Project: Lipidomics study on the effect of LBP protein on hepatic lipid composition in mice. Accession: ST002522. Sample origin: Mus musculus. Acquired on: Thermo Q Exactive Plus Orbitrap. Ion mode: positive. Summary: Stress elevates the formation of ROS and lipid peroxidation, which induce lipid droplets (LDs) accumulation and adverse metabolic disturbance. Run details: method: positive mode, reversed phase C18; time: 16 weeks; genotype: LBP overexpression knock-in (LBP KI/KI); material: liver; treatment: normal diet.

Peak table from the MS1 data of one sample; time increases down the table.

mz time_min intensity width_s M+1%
826.5373 10.95 1.7e5 6 -
770.6095 10.95 1.5e5 6 -
216.9238 10.95 1.1e5 28 -
380.2157 10.95 8.9e4 28 -
350.2556 10.97 9.9e4 29 -
345.8991 10.97 8.1e4 24 -
436.3443 10.97 7.8e4 37 -
342.3013 10.97 7.3e4 21 -
794.5735 10.99 1.7e6 7 55
822.6026 10.99 6.8e5 7 50
816.5552 10.99 4.6e5 7 51
888.6528 10.99 2.2e5 6 59
890.5906 10.99 1.5e5 7 -
774.3212 10.99 1.1e5 6 -
468.3927 10.99 1.0e5 97 -
394.3546 10.99 8.3e4 28 -
838.6364 11.02 1.7e6 7 55
452.4848 11.02 3.3e5 7 -
627.4998 11.02 1.3e5 10 -
804.6311 11.02 1.1e5 6 -
792.5558 11.04 1.6e6 7 45
814.5369 11.04 6.7e5 7 56
884.6183 11.04 4.7e5 7 57
860.6189 11.04 2.8e5 7 57
882.5248 11.04 2.1e5 6 -
834.6029 11.06 5.1e5 7 -
902.5905 11.06 8.0e4 6 -
876.8060 11.09 8.5e5 6 66
874.7897 11.09 5.4e5 8 -
732.5579 11.09 4.4e5 8 37
550.6313 11.09 2.8e5 21 45
589.5700 11.09 2.0e5 6 -
611.5509 11.09 1.5e5 7 -
754.5380 11.09 8.6e4 6 -
225.2224 11.09 7.4e4 25 -
774.5448 11.11 1.1e6 7 42
702.5470 11.11 6.2e5 7 41
796.5268 11.11 4.4e5 7 55
724.5297 11.11 1.8e5 7 54
864.5144 11.11 1.3e5 6 -
772.6249 11.13 7.0e5 7 49
804.5552 11.13 6.3e5 7 53
778.5785 11.13 5.8e5 7 54
826.5372 11.13 2.9e5 6 57
800.5611 11.13 1.5e5 11 57
301.2174 11.16 5.1e5 6 -
539.4486 11.16 3.7e5 6 48
601.4968 11.16 1.7e5 6 -
278.8946 11.16 9.9e4 26 -
424.8988 11.18 1.2e5 28 -
372.8834 11.18 9.7e4 26 -
784.5870 11.23 1.6e6 7 48
852.5744 11.23 3.2e5 6 49
563.4675 11.23 1.1e5 6 -
707.5029 11.23 8.8e4 14 -
876.8048 11.25 7.8e5 6 57
874.7893 11.25 5.4e5 10 -
851.7940 11.25 1.2e5 10 -
875.6276 11.25 1.1e5 7 -
294.2158 11.25 9.4e4 47 -
825.7772 11.25 9.0e4 25 -
1470.9107 11.27 1.2e6 6 84
807.6388 11.27 1.1e6 8 44
1492.8924 11.27 7.9e5 8 91
826.6357 11.27 6.5e5 7 58
662.5749 11.27 4.0e5 4 45
768.9321 11.27 3.9e5 7 73
1487.9367 11.27 3.6e5 6 86
617.5166 11.27 2.3e5 7 -
704.5627 11.27 2.1e5 8 -
819.6008 11.27 2.0e5 10 -
848.6185 11.27 9.5e4 7 -
323.1867 11.27 8.4e4 97 -
660.5596 11.30 1.7e6 7 43
589.4830 11.30 1.7e6 7 39
681.4885 11.30 7.9e5 7 47
1204.7825 11.30 4.7e5 8 83
1187.7549 11.30 2.2e5 11 96
881.8395 11.30 9.5e4 54 -
287.2424 11.30 8.9e4 288 -
346.2599 11.30 8.2e4 99 -
614.1843 11.30 7.5e4 158 -
781.6242 11.32 1.5e6 7 49
811.1031 11.32 8.7e5 6 -
864.6506 11.32 6.3e5 7 60
946.5766 11.32 4.9e5 7 49
847.6717 11.32 4.3e5 6 32
868.5600 11.32 4.0e5 7 51
584.5273 11.32 3.8e5 6 -
754.5782 11.32 3.7e5 7 65
605.4569 11.32 3.3e5 7 43
872.5726 11.32 3.3e5 8 73
888.5448 11.32 3.0e5 6 -
846.6729 11.32 2.9e5 7 -
895.5804 11.32 2.8e5 8 -
1209.7393 11.32 2.8e5 10 76
599.5058 11.32 2.6e5 8 -
799.6067 11.32 2.5e5 6 -
930.5533 11.32 2.4e5 7 -
908.5714 11.32 2.4e5 7 -
